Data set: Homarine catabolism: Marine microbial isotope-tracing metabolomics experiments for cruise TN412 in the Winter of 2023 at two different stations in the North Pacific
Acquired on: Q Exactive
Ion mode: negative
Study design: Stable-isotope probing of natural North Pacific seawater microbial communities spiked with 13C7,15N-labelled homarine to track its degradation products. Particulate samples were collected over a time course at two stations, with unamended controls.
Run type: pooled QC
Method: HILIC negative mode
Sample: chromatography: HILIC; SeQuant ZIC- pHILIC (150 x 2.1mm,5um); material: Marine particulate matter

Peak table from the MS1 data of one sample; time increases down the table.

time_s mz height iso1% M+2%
508 168.049 1.2e5 - -
508 184.007 5.9e4 - -
508 114.935 5.2e4 - -
508 126.986 4.8e4 - -
508 213.013 3.6e4 - -
508 111.019 3.2e4 - -
510 188.092 3.2e4 - -
511 120.056 4.6e4 - -
513 139.016 2.4e5 - -
513 173.957 3.1e4 - -
514 109.005 6.0e4 - -
514 283.630 4.3e4 - -
514 164.035 3.8e4 - -
516 83.024 2.2e5 - -
516 107.035 1.2e5 - -
516 132.056 9.4e4 - -
516 65.013 7.4e4 - -
516 86.024 6.2e4 - -
516 92.024 5.9e4 - -
516 145.051 5.8e4 - -
516 82.040 4.8e4 - -
516 212.876 4.3e4 - -
516 211.278 4.2e4 - -
517 114.935 5.3e4 - -
517 77.968 3.6e4 - -
517 93.017 3.0e4 - -
517 124.068 2.7e4 - -
518 166.957 2.0e5 - -
518 96.959 1.1e5 - -
520 71.013 3.9e4 - -
520 215.009 3.5e4 - -
520 157.011 3.4e4 - -
521 190.009 5.0e4 - -
521 226.959 3.1e4 - -
522 171.138 4.6e4 - -
522 213.013 3.4e4 - -
523 114.935 4.9e4 - -
523 156.942 4.9e4 - -
524 199.170 4.3e4 - -
525 88.987 4.1e4 - -
525 417.976 3.8e4 - -
526 96.976 1.0e5 - -
526 92.024 7.1e4 - -
526 94.992 4.8e4 - -
526 283.630 4.1e4 - -
526 124.022 3.1e4 - -
527 119.033 2.5e4 - -
528 61.017 1.4e5 - -
528 114.935 5.2e4 - -
528 82.960 3.5e4 - -
529 146.045 6.2e4 - -
530 180.052 1.7e5 - -
530 95.975 6.5e4 - -
531 61.027 8.2e4 - -
531 164.035 4.5e4 - -
532 144.975 2.6e5 - -
532 101.060 1.7e5 - -
532 141.001 1.2e5 - -
532 80.916 9.6e4 - -
532 78.918 8.4e4 - -
532 101.980 6.5e4 - -
532 112.985 5.9e4 - -
532 212.133 5.8e4 - -
533 109.040 1.3e5 - -
533 91.029 1.2e5 - -
533 61.004 8.9e4 - -
533 65.013 7.5e4 - -
533 61.006 5.9e4 - -
533 293.177 4.1e4 - -
533 124.068 2.9e4 - -
534 103.998 8.4e4 - -
534 96.984 3.3e4 - -
535 146.024 4.6e4 - -
535 222.970 2.8e4 - -
536 377.983 8.6e4 - -
536 204.913 4.0e4 - -
539 114.935 4.5e4 - -
539 226.958 3.4e4 - -
540 101.023 5.3e4 - -
541 173.957 5.8e4 - -
541 171.138 4.0e4 - -
542 172.023 1.2e5 - -
542 133.015 4.3e4 - -
542 284.268 4.3e4 - -
543 277.988 4.4e4 - -
543 109.005 4.2e4 - -
544 212.017 9.7e4 - -
545 79.956 4.2e4 - -
545 194.939 3.8e4 - -
546 71.013 4.4e4 - -
546 134.972 2.9e4 - -
546 93.017 2.8e4 - -
546 117.928 2.6e4 - -
548 106.040 2.7e5 - -
548 174.954 4.4e4 - -
548 129.055 2.6e4 - -
549 137.035 1.1e5 - -
549 222.915 4.9e4 - -
550 87.008 4.5e4 - -
550 124.025 2.3e4 - -
